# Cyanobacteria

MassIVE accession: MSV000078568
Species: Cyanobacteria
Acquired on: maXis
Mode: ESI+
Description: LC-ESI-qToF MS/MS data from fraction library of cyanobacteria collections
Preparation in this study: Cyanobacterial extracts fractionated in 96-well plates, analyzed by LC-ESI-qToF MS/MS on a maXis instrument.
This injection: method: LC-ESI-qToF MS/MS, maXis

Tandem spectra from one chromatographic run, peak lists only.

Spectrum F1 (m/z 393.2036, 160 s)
83.0587,0.06  134.9552,0.06  149.0228,0.48  167.0337,0.05  174.9312,0.07  224.1346,0.05  285.9160,0.05  286.1820,0.05  292.8669,0.07  306.9248,0.05
315.0710,0.05  317.2095,0.05  318.9086,0.06  327.2293,0.08  333.0333,0.05  338.9726,0.06  380.8124,0.06  393.2094,1.00

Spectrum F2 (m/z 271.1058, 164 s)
100.0185,0.07  140.0523,1.00  140.1111,0.07  142.1349,0.09  153.0550,0.08  156.9576,0.07  157.0786,0.14  158.9512,0.07  160.1328,0.07  166.9382,0.09
193.0819,0.07  197.1519,0.07  209.0062,0.08  225.2267,0.07  229.1023,0.07  249.0548,0.09  253.0972,0.11  269.0887,0.19

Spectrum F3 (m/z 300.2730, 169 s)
101.9505,0.04  116.9655,0.04  127.1009,0.06  140.1440,0.05  141.1495,0.04  147.0794,0.04  160.9573,0.04  162.9731,0.05  171.1264,0.09  173.1301,0.04
179.1711,0.04  217.1256,0.04  219.1017,0.05  220.9384,0.07  235.1607,0.06  240.9848,0.06  244.2069,0.04  300.2764,1.00

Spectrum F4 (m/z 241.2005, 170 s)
98.0064,0.06  98.9722,0.08  111.0410,0.06  112.9810,0.06  123.1171,0.07  140.1393,0.06  147.0794,0.07  156.0164,0.09  162.9719,0.20  164.9774,0.07
165.1000,0.09  179.1445,0.06  180.9798,0.07  183.0925,0.06  221.1117,0.08  223.0811,0.06  225.0683,0.08  241.2045,1.00

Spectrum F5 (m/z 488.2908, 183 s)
140.0499,0.28  175.1104,0.29  184.1201,0.33  246.0112,0.31  328.0510,0.29  375.0592,0.30  376.8305,0.29  412.2812,0.35  413.2607,1.00  414.2753,0.34
448.3260,0.30  454.2537,0.30  455.6589,0.34  468.2263,0.37  470.2907,0.66  471.2861,0.90  472.2877,0.30  485.7896,0.32

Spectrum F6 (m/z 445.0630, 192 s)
123.0462,0.08  140.0517,0.63  141.0566,0.16  151.0792,0.12  159.0546,0.27  285.8925,0.10  307.1410,0.10  335.1408,0.11  346.9523,0.07  407.0934,0.40
408.1047,0.11  409.0906,0.19  425.0574,0.26  426.0706,0.10  427.0562,0.16  429.0544,0.11  443.0720,0.62  445.0677,1.00

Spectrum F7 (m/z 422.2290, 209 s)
140.0523,0.11  168.0459,0.12  169.0510,0.11  204.0888,0.11  208.0795,0.10  260.1271,0.09  268.1008,0.13  280.1140,0.08  297.9333,0.08  336.1763,0.10
337.1799,0.13  354.1878,0.39  372.1968,0.32  374.1888,0.08  386.2144,0.13  404.2265,1.00  405.2244,0.20  420.2241,0.10

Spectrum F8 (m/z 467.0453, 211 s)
140.0526,0.06  240.1217,0.06  249.0680,0.08  269.0984,0.06  292.1010,0.06  335.1449,0.08  357.1198,0.11  391.0618,0.08  393.1057,0.13  394.1022,0.17
395.0720,0.08  395.0994,0.13  429.0759,1.00  430.0770,0.30  431.0737,0.64  432.0759,0.17  465.0538,0.54  467.0508,0.55

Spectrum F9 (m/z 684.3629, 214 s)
109.1074,0.03  198.0917,0.02  217.0845,0.03  226.9473,0.03  243.9613,0.03  298.1494,0.03  363.2003,0.03  387.1963,0.03  429.0833,0.02  456.2267,0.03
460.1261,0.02  467.0500,0.03  478.2011,0.02  531.7077,0.02  550.2328,0.03  611.1210,0.03  673.3020,0.02  684.3712,1.00

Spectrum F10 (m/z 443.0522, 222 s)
140.0193,0.09  140.0524,1.00  141.0565,0.12  142.0491,0.21  157.0822,0.15  158.0793,0.08  167.0283,0.07  183.0587,0.20  215.0515,0.08  250.0390,0.08
363.0844,0.08  423.0410,0.32  424.0327,0.14  425.0489,0.23  426.0379,0.11  427.0547,0.21  441.0588,0.17  443.0541,0.12

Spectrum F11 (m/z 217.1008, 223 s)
102.0972,0.11  128.9858,0.09  130.8323,0.08  140.1416,0.06  147.9810,0.07  149.0094,0.08  157.0647,0.07  166.9380,0.06  170.0952,0.06  174.0662,0.08
184.9364,0.08  191.0599,0.06  194.9391,0.07  198.0722,0.07  199.1745,0.10  211.0597,0.07  215.0876,0.08  217.1039,1.00

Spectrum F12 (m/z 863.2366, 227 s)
129.9823,0.04  226.9473,0.05  301.1778,0.04  310.2287,0.04  364.4201,0.06  403.0286,0.05  435.2366,0.04  437.1933,1.00  438.1966,0.23  439.1971,0.13
446.2211,0.04  453.1696,0.25  623.0459,0.04  696.7736,0.06  708.9730,0.05  738.9006,0.06  808.3854,0.04  810.2313,0.04

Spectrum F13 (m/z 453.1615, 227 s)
136.9766,0.05  154.0686,0.05  185.0637,0.07  195.1226,0.05  307.0085,0.05  315.1771,0.06  321.2481,0.05  328.6819,0.07  340.8404,0.05  370.2066,0.05
373.2188,0.05  413.0754,0.08  413.2608,0.06  416.8744,0.06  432.8152,0.05  450.0368,0.06  451.0434,0.07  453.1649,1.00

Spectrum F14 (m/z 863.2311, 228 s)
226.9600,0.05  299.0229,0.05  302.1803,0.05  393.0739,0.05  394.8714,0.05  406.2515,0.05  413.2615,0.04  414.0752,0.05  437.1916,1.00  437.8606,0.04
438.1948,0.23  439.2173,0.07  449.1268,0.05  453.1638,0.11  454.1752,0.08  478.8281,0.04  781.6409,0.05  826.9098,0.04

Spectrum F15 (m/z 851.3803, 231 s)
214.0921,0.11  267.0943,0.08  280.2202,0.08  282.9019,0.08  403.2084,0.08  414.0953,0.07  437.1931,1.00  438.1980,0.29  439.2027,0.10  440.3922,0.07
447.0356,0.07  453.0706,0.08  467.6921,0.09  563.0754,0.06  730.7594,0.07  733.3065,0.06  749.6842,0.09  787.7009,0.08

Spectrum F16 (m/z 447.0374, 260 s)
141.0563,0.14  179.0777,0.11  189.0924,0.11  221.0754,0.17  222.0862,0.10  301.0947,0.12  332.1148,0.10  353.9865,0.11  378.0054,0.11  388.1998,0.12
392.8724,0.12  409.0494,0.17  411.0675,1.00  412.0717,0.11  413.0648,0.44  416.3702,0.12  445.0345,0.12  445.2123,0.11

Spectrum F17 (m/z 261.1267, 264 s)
140.1532,0.42  179.9682,0.41  180.9441,0.32  183.8605,0.35  185.9797,0.33  190.0953,0.37  201.9761,0.33  217.9296,0.36  219.0946,0.33  226.2040,0.37
227.0879,0.48  230.0397,0.38  238.1179,0.36  243.2154,0.39  259.0401,0.33  259.0809,1.00  259.1106,0.50  259.3029,0.50

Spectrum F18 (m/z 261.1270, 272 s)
101.0041,0.07  120.8826,0.05  137.0558,0.06  153.0573,0.06  158.1141,0.06  167.1670,0.05  177.1335,0.05  178.9579,0.05  179.9631,0.06  180.9470,0.09
184.0200,0.05  219.1008,0.10  220.0032,0.05  243.0853,0.05  258.2690,0.05  259.1106,0.09  259.2789,0.14  261.1302,1.00

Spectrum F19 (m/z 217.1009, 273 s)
112.9513,0.07  125.1294,0.05  134.9500,0.08  135.0546,0.08  139.0410,0.05  154.0808,0.07  183.0977,0.06  198.1841,0.05  215.1307,0.08  217.1045,1.00

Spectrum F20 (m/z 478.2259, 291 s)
137.0301,0.03  140.0525,0.03  181.0353,0.04  190.0405,0.03  250.1908,0.03  259.0403,0.03  287.9725,0.03  307.1548,0.03  307.2525,0.03  318.3791,0.03
367.0386,0.03  388.8864,0.03  395.1836,0.03  398.8439,0.03  403.0483,0.03  437.2192,0.03  454.1089,0.03  478.2317,1.00

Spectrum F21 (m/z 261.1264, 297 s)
131.0032,0.05  162.9684,0.05  164.9409,0.05  165.1659,0.06  199.9737,0.06  213.1612,0.05  218.8976,0.05  220.9341,0.05  226.9563,0.05  233.1141,0.05
242.1103,0.07  243.1350,0.05  244.9352,0.05  244.9726,0.05  258.2782,0.05  259.0751,0.07  259.2840,0.10  261.1303,1.00

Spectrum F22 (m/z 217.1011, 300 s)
110.0342,0.09  135.0729,0.07  135.1168,0.06  152.9634,0.08  154.0798,0.08  162.1028,0.08  163.0874,0.09  167.0920,0.09  171.0983,0.07  181.0992,0.06
184.0844,0.08  185.0660,0.07  194.0477,0.08  195.0526,0.06  215.0601,0.06  215.0906,0.13  215.1241,0.08  217.1033,1.00

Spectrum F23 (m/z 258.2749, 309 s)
97.0991,0.40  119.0862,0.71  144.0035,0.39  144.0991,0.43  155.9318,0.38  163.0039,0.45  166.9148,0.37  183.0681,0.46  199.9111,0.48  207.1704,0.69
214.0570,0.44  214.9256,0.52  218.9622,0.38  237.9676,0.38  238.0965,0.43  239.1049,0.42  256.2613,1.00  256.2978,0.42

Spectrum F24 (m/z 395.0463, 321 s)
103.0526,0.08  118.8930,0.10  122.9770,0.08  139.0361,0.13  140.0524,0.55  150.0290,0.08  157.0806,0.08  167.0263,0.08  175.0064,0.20  177.0034,0.21
238.9805,0.32  240.9761,0.29  254.9983,0.08  327.9388,0.12  330.9334,0.10  393.2117,0.39  393.2559,0.33  395.0493,1.00

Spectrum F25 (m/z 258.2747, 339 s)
125.0893,0.39  133.1026,0.61  160.9849,0.55  189.8649,0.40  191.1698,0.42  194.9473,0.55  207.1798,0.48  207.9655,0.38  211.0479,0.48  212.2293,0.40
219.0990,0.41  224.1911,0.51  234.9290,0.41  239.1510,1.00  239.2385,0.41  241.2114,0.49  256.2664,0.73  256.3032,0.62

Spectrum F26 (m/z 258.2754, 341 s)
109.1031,0.16  110.1075,0.06  117.9875,0.06  123.1182,0.07  145.0994,0.06  157.0023,0.11  165.1248,0.07  169.1179,0.07  173.0514,0.07  189.1608,0.07
218.1824,0.09  219.0918,0.06  223.0036,0.10  233.2081,0.08  240.9982,0.07  256.2609,0.07  256.2963,0.14  258.2776,1.00

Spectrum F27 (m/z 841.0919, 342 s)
263.1181,0.08  285.1067,0.08  362.2688,0.08  395.0732,1.00  396.0729,0.26  397.0681,0.54  398.0705,0.20  399.0652,0.19  431.0501,0.67  432.0487,0.12
433.0457,0.60  433.1462,0.08  434.0477,0.22  435.0470,0.29  436.0515,0.11  640.8215,0.07  748.7522,0.07  814.6671,0.08

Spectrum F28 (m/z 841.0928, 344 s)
235.1148,0.04  265.1250,0.04  285.1064,0.08  322.0690,0.04  395.0706,0.72  396.0751,0.17  397.0069,0.05  397.0685,0.48  398.0746,0.15  399.0713,0.13
431.0475,1.00  432.0500,0.14  433.0461,0.90  434.0502,0.16  435.0421,0.32  436.0413,0.06  437.0454,0.06  613.0265,0.05

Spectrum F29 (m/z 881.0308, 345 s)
325.0445,0.23  327.0374,0.08  353.0354,0.09  361.0183,0.21  363.0146,0.10  435.0108,1.00  436.0171,0.16  437.0101,0.90  438.0116,0.36  439.0066,0.50
440.0123,0.09  470.9875,0.28  472.9881,0.33  473.9961,0.15  474.9823,0.12  475.9862,0.10  709.2309,0.09  750.3146,0.09

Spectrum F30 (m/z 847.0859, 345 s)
124.0828,0.09  140.0541,0.10  226.9544,0.15  254.7176,0.09  395.0692,0.33  396.0716,0.13  397.0666,0.81  398.0681,0.23  399.0637,0.21  431.0398,0.52
432.0524,0.14  433.0440,1.00  434.0490,0.20  435.0421,0.59  436.0408,0.34  437.0439,0.13  438.0299,0.12  441.2958,0.13

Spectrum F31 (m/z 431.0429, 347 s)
140.0530,0.04  174.0709,0.03  226.9512,0.06  272.1161,0.03  285.1018,0.07  305.2732,0.04  323.0723,0.03  359.1417,0.03  365.1600,0.03  395.0710,1.00
396.0742,0.20  397.0677,0.94  398.0695,0.17  399.0644,0.06  415.0381,0.03  416.2960,0.03  429.3133,0.04  431.0484,0.27

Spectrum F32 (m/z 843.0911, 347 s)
125.0200,0.08  135.0842,0.08  264.1287,0.09  395.0722,0.59  396.0740,0.13  397.0698,0.85  398.0627,0.19  399.0680,0.19  400.0599,0.08  430.9151,0.08
431.0465,0.52  432.0485,0.17  433.0442,1.00  434.0495,0.11  435.0416,0.36  436.0457,0.10  437.1804,0.08  744.3397,0.08

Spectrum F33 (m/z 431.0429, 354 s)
149.0286,0.08  158.9684,0.07  183.0679,0.07  226.9564,0.06  273.0268,0.07  285.1085,0.11  309.1704,0.06  345.0932,0.08  361.1253,0.06  370.2059,0.06
390.8824,0.06  395.0704,0.84  396.0721,0.23  397.0693,1.00  398.0697,0.21  415.2634,0.06  428.7166,0.06  431.0462,0.27

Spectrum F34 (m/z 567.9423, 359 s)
113.0248,0.07  194.0453,0.07  247.0672,0.07  305.0343,0.07  452.3083,0.08  452.8969,0.09  486.8924,0.10  493.9972,0.12  496.0012,0.26  497.9823,0.08
529.9762,0.13  530.9758,0.10  531.9758,0.29  532.9734,0.08  533.9626,0.24  535.9632,0.11  565.9518,0.56  567.9490,1.00

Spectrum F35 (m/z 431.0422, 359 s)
96.0244,0.07  140.0525,0.11  147.9568,0.07  167.0769,0.08  173.9559,0.06  177.1176,0.07  226.9493,0.09  305.1247,0.08  349.0871,0.06  352.8754,0.07
395.0725,1.00  396.0737,0.27  397.0685,0.44  398.0695,0.12  399.0657,0.06  424.2577,0.07  429.2383,0.07  429.3149,0.06

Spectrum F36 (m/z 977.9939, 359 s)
267.9960,0.13  285.1055,0.14  395.0728,0.30  431.0477,0.12  433.0518,0.16  435.0378,0.15  436.0422,0.16  493.9879,0.24  495.9959,0.29  497.9961,0.16
499.9829,0.14  529.9769,0.12  531.9720,0.26  565.9518,0.38  567.9493,1.00  569.9460,0.87  570.9504,0.30  571.9415,0.44

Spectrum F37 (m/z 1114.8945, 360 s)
493.9991,0.10  495.0042,0.07  495.9957,0.23  497.9909,0.16  529.9741,0.11  530.9854,0.10  531.9733,0.26  532.9791,0.10  533.9696,0.24  535.9642,0.08
565.9517,0.39  567.9500,1.00  568.9525,0.20  569.9456,0.83  570.9495,0.23  571.9438,0.33  572.9476,0.06  573.9429,0.14

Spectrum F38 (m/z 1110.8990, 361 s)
308.0555,0.05  438.0356,0.05  493.9979,0.14  495.9946,0.15  497.9959,0.09  529.9725,0.26  530.9756,0.05  531.9733,0.20  532.9706,0.07  533.9742,0.13
565.9528,0.48  566.9576,0.08  567.9493,1.00  568.9503,0.16  569.9448,0.55  570.9482,0.07  571.9420,0.13  572.9402,0.05

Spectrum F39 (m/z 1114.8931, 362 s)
438.0411,0.07  494.0007,0.12  495.0025,0.07  495.9973,0.21  497.9900,0.10  529.9743,0.13  531.9727,0.28  532.9774,0.07  533.9706,0.26  565.9520,0.55
566.9543,0.19  567.9499,1.00  568.9508,0.27  569.9467,0.98  570.9498,0.29  571.9465,0.47  572.9448,0.09  573.9418,0.08

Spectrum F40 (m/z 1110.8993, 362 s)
308.0563,0.04  438.0375,0.06  493.9992,0.12  495.9965,0.22  497.9880,0.04  529.9760,0.21  530.9753,0.04  531.9722,0.28  532.9722,0.05  533.9688,0.15
534.9666,0.04  565.9528,0.53  566.9575,0.16  567.9497,1.00  568.9508,0.18  569.9463,0.55  570.9495,0.14  571.9418,0.16

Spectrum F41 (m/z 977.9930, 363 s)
395.0740,0.16  397.0689,0.08  431.0485,0.21  433.0469,0.21  436.0451,0.09  493.9977,0.24  495.9965,0.29  497.9958,0.16  529.9755,0.14  531.9739,0.38
533.9700,0.17  565.9557,0.38  566.9601,0.11  567.9521,1.00  568.9551,0.19  569.9457,0.70  570.9508,0.15  571.9448,0.31

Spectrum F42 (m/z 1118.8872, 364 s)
158.9638,0.10  308.0580,0.11  362.1064,0.11  436.8120,0.10  498.0017,0.11  531.9808,0.24  532.9664,0.13  533.9701,0.22  534.9990,0.11  567.9433,0.55
568.9573,0.15  569.9495,1.00  570.9534,0.36  571.9468,0.36  573.9376,0.16  713.7828,0.11  1038.1616,0.12  1058.1234,0.12

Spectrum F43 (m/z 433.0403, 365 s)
96.0830,0.02  124.0738,0.02  140.0528,0.11  141.0609,0.02  263.1203,0.07  265.1301,0.02  285.1025,0.28  286.1034,0.05  321.0784,0.05  322.3228,0.02
323.0756,0.02  395.0720,0.47  396.0746,0.09  397.0698,0.34  398.0731,0.05  399.0579,0.05  431.0490,0.65  433.0455,1.00

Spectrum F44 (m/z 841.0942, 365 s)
263.1209,0.05  285.1028,0.19  286.1068,0.04  395.0723,0.32  396.0768,0.07  397.0696,0.15  398.0715,0.04  399.0681,0.03  431.0492,0.87  432.0514,0.17
433.0468,1.00  434.0484,0.15  435.0432,0.23  436.0456,0.04

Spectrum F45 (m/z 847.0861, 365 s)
263.1191,0.06  264.1275,0.03  285.1035,0.25  286.1048,0.08  287.1005,0.06  395.0717,0.19  396.0744,0.07  397.0687,0.34  398.0713,0.14  399.0662,0.14
400.0679,0.04  431.0480,0.29  432.0529,0.13  433.0461,1.00  434.0482,0.38  435.0437,0.85  436.0450,0.23  437.0428,0.20

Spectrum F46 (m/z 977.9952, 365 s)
308.0644,0.16  397.0716,0.15  433.0413,0.18  435.0426,0.20  494.0005,0.19  495.9973,0.24  497.0019,0.13  499.0269,0.11  531.9694,0.37  533.9694,0.12
565.9550,0.40  566.9537,0.20  567.9497,0.74  568.9582,0.26  569.9451,1.00  570.9469,0.16  572.9399,0.14  573.9557,0.13

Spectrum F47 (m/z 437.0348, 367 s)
112.0203,0.04  124.0718,0.07  140.0547,0.05  264.1272,0.05  285.1041,0.13  286.1067,0.11  288.1072,0.05  321.0888,0.05  323.0818,0.06  341.1962,0.04
396.0734,0.11  397.0682,0.28  398.0700,0.14  399.0666,0.23  400.0663,0.06  434.0458,0.45  435.0419,1.00  437.0400,0.21

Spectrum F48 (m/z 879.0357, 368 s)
263.1241,0.22  307.0398,0.07  325.0416,1.00  326.0459,0.12  327.0421,0.27  343.0532,0.21  345.0575,0.07  353.0468,0.21  355.0458,0.20  361.0179,0.08
363.0513,0.08  363.0800,0.07  399.0295,0.10  435.0119,0.16  437.0068,0.14  455.0175,0.08  714.9522,0.07  879.0448,0.11

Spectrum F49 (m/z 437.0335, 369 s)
111.1185,0.09  124.0763,0.10  125.0766,0.09  140.0530,0.17  142.0446,0.07  168.9627,0.09  263.1179,0.09  285.0963,0.15  286.1078,0.19  396.0771,0.09
396.9938,0.08  397.0685,0.40  398.0721,0.26  399.0640,0.21  401.0609,0.09  434.0521,0.37  435.0448,1.00  435.2911,0.08

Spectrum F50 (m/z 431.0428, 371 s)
140.0534,0.05  141.0191,0.03  226.9478,0.07  263.1222,0.03  285.1032,0.21  286.1061,0.05  287.1095,0.03  321.0763,0.03  379.8140,0.02  395.0709,0.46
396.0720,0.06  397.0675,0.24  398.0719,0.04  399.0605,0.03  410.1631,0.03  429.1805,0.04  429.3056,0.02  431.0476,1.00

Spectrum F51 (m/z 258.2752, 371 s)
104.1057,0.03  105.0725,0.03  119.0795,0.03  121.1035,0.04  125.0958,0.03  133.1047,0.03  137.8582,0.03  158.9307,0.03  163.1485,0.03  187.1730,0.03
203.9181,0.03  207.1652,0.03  239.0214,0.03  239.1261,0.03  240.2631,0.03  256.2671,0.03  256.2967,0.09  258.2784,1.00

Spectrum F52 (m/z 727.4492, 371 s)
158.9633,0.52  226.9617,0.48  231.1123,0.56  272.1427,0.50  301.1475,0.56  305.1971,0.63  315.0950,1.00  361.0268,0.50  413.0421,0.52  433.0336,0.63
523.0089,0.52  560.6775,0.55  580.7989,0.51  617.8193,0.58  628.7906,0.49  661.2393,0.57  665.9150,0.49  706.4775,0.51

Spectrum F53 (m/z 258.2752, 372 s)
107.0834,0.22  123.1136,0.20  127.1477,0.22  133.0932,0.20  155.0431,0.19  157.9637,0.21  165.1655,0.22  190.0485,0.30  195.1805,0.19  199.0983,0.20
230.0395,0.33  239.2030,0.26  240.2723,0.23  242.0681,0.27  242.2756,0.22  244.8848,0.21  256.2615,0.71  256.3016,1.00

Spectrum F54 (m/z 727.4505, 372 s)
184.0764,0.08  199.1039,0.06  205.1250,0.06  220.9366,0.07  281.2067,0.07  301.2186,0.08  304.1341,0.08  313.2043,0.06  376.8255,0.08  384.2643,0.07
551.3011,0.07  560.6445,0.08  587.1862,0.08  693.8123,0.08  724.2997,0.07  725.3767,0.07  725.4911,0.07  727.4561,1.00

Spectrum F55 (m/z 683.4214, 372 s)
140.0541,1.00  158.9633,0.88  159.9938,0.84  211.1576,0.70  214.9194,0.63  229.1378,0.98  267.1523,0.63  274.9374,0.72  375.0234,0.89  476.8518,0.81
519.2197,0.70  531.2385,0.63  597.3353,0.77  601.2458,0.77  616.8254,0.68  631.3135,0.75  670.1694,0.89  680.4929,0.81

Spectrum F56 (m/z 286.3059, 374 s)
66.9842,0.08  135.1146,0.06  135.9650,0.06  158.1139,0.07  170.8772,0.06  181.1047,0.06  182.9872,0.08  202.1345,0.09  217.1122,0.06  220.9343,0.08
227.0729,0.06  229.1040,0.06  244.1443,0.06  245.1093,0.06  268.3020,0.08  284.2945,0.18  284.3319,0.07  286.3088,1.00

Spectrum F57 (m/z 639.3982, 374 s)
129.9866,0.07  149.0213,0.07  151.1107,0.06  158.9659,0.06  162.0497,0.06  171.0672,0.06  217.0695,0.07  227.9525,0.06  262.0953,0.06  271.1425,0.07
272.2415,0.09  448.0385,0.08  497.9017,0.06  522.3221,0.06  555.7921,0.06  569.3163,0.08  637.3818,0.09  639.4052,1.00

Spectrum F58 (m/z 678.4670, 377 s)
165.0945,0.31  185.0531,0.28  194.9421,0.26  220.9225,0.26  247.2128,0.33  333.1282,0.25  405.2096,0.27  405.3578,0.28  447.0418,0.24  449.0374,0.39
491.0080,0.26  506.2291,0.29  560.9293,0.26  573.1042,0.28  592.9559,0.28  661.4544,0.38  675.6080,0.25  678.4748,1.00

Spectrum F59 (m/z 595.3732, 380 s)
155.0643,0.04  160.9696,0.02  165.1272,0.02  175.0283,0.02  215.0800,0.02  230.1059,0.02  303.1650,0.02  306.1053,0.02  331.1711,0.02  332.9019,0.02
362.8671,0.02  369.0656,0.02  410.9657,0.02  431.2629,0.02  445.8083,0.02  529.8724,0.02  591.3994,0.02  595.3816,1.00

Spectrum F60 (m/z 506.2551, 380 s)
133.0680,0.12  136.1112,0.12  147.1153,0.13  149.1330,0.14  163.1155,0.15  164.1048,0.24  180.0990,0.20  192.0992,0.18  219.0901,0.15  245.1061,0.12
253.9718,0.12  258.8670,0.12  420.2286,0.15  431.0563,0.18  449.8009,0.12  464.9706,0.12  470.2902,0.16  506.2624,1.00

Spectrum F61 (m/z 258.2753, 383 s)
107.9959,0.05  113.1333,0.04  116.0950,0.06  133.1096,0.04  135.0755,0.04  141.1660,0.04  151.1159,0.05  162.9709,0.05  189.2239,0.05  216.7650,0.04
219.9353,0.05  227.0779,0.04  239.1508,0.04  248.0945,0.04  256.1464,0.05  256.2615,0.08  256.2946,0.11  258.2792,1.00

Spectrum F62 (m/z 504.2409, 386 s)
121.0642,0.54  133.0910,0.69  147.0815,0.62  150.1020,0.55  171.0568,0.65  211.1346,0.54  243.1236,1.00  257.9489,0.62  288.8747,0.55  306.1786,0.66
306.2030,0.68  324.8283,0.62  359.2063,0.57  381.1914,0.66  421.2168,0.72  425.7877,0.58  442.3232,0.59  449.2484,0.73

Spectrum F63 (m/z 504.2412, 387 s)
127.0356,0.16  127.0760,0.16  155.0754,0.15  165.0787,0.16  171.0634,0.21  189.1142,0.14  219.0858,0.13  230.1091,0.16  233.1065,0.14  288.9072,0.14
299.2015,0.14  359.1984,0.16  360.2220,0.16  442.2940,0.13  444.2383,0.14  485.3541,0.17  502.3887,0.14  504.2477,1.00

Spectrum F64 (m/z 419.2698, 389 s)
140.0541,0.03  142.0609,0.03  173.0615,0.02  206.0809,0.02  213.9139,0.02  226.9526,0.03  234.0382,0.03  266.1446,0.02  300.9120,0.02  329.1899,0.03
350.8995,0.04  370.9565,0.03  381.0677,0.02  391.4212,0.03  395.0126,0.02  417.1599,0.03  417.2536,0.03  419.2758,1.00

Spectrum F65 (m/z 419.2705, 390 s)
111.0428,0.03  118.0024,0.03  140.0588,0.03  149.0191,0.03  155.0603,0.03  158.9657,0.03  177.0509,0.03  199.0533,0.04  201.2523,0.03  287.9110,0.03
288.7694,0.03  342.6938,0.03  345.1778,0.03  350.9144,0.03  371.2287,0.03  384.6934,0.03  417.0538,0.03  419.2754,1.00

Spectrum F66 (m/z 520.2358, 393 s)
134.0181,0.05  158.0715,0.05  171.1116,0.06  199.0986,0.05  265.7265,0.05  271.1100,0.05  345.2119,0.06  397.9977,0.05  437.1942,0.05  453.8163,0.06
454.9830,0.05  485.7966,0.06  501.3321,0.06  517.3388,0.05  517.3654,0.09  518.2776,0.05  518.3209,0.05  520.2434,1.00

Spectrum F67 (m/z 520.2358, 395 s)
133.0865,0.01  140.0520,0.01  164.0779,0.01  174.0819,0.01  221.1114,0.01  269.0950,0.02  418.9082,0.01  426.4247,0.01  426.8481,0.01  436.1585,0.01
446.9946,0.01  463.6588,0.01  476.2137,0.01  478.3182,0.02  485.3036,0.01  485.7817,0.01  492.4149,0.01  520.2433,1.00

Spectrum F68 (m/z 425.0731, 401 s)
81.9559,0.08  126.9661,0.09  140.0567,0.08  153.0435,0.26  154.0676,0.19  156.0651,0.14  181.0406,0.17  252.9945,0.56  254.9923,0.63  255.9887,0.09
256.9888,0.23  288.9194,0.12  381.8653,0.08  386.1906,0.07  423.0809,0.55  423.1984,0.11  423.4333,0.13  425.0792,1.00

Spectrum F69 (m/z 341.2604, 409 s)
123.1160,0.77  133.0612,0.63  135.0059,0.76  140.0590,0.79  152.9488,0.65  158.9660,1.00  171.1375,0.81  177.1148,0.69  207.1059,0.68  217.9296,0.69
263.1921,0.65  265.1297,0.71  283.1829,0.81  295.2008,0.76  303.1113,0.69  306.9488,0.69  339.2141,0.65  339.2764,0.68

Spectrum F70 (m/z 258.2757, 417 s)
111.1226,0.06  127.1455,0.05  161.9763,0.08  162.1181,0.06  170.1288,0.05  180.9468,0.06  189.0923,0.05  189.1667,0.07  206.0783,0.08  207.1683,0.05
215.1998,0.05  217.0109,0.06  217.9854,0.05  219.0563,0.07  219.9380,0.05  256.2631,0.15  256.2894,0.06  258.2789,1.00

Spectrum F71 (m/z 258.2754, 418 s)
104.0794,0.51  109.0719,0.38  113.1311,0.53  123.1204,0.55  143.1044,0.55  153.0497,0.37  201.9223,0.39  210.9929,0.42  213.0069,0.36  214.9167,0.39
218.9444,0.44  236.0921,0.55  240.2756,0.40  256.2609,1.00

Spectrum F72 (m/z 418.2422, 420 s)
162.0497,0.03  262.1178,0.03  262.9272,0.03  269.9475,0.03  275.1587,0.03  288.8509,0.03  293.2036,0.03  302.8894,0.03  303.8046,0.03  340.3549,0.03
349.1823,0.07  350.1794,0.03  369.0159,0.03  376.2144,0.03  378.2101,0.03  388.2582,0.03  391.4019,0.04  418.2480,1.00

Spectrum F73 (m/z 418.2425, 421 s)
115.9897,0.01  150.0287,0.01  155.0653,0.01  213.1142,0.01  224.1132,0.01  355.1327,0.01  374.1374,0.01  375.2777,0.01  396.8384,0.01  415.2912,0.01
415.6956,0.01  418.2485,1.00

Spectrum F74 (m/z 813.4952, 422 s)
418.2483,1.00  419.2524,0.23  420.2444,0.22  421.2500,0.07  422.2490,0.04  810.5431,0.02
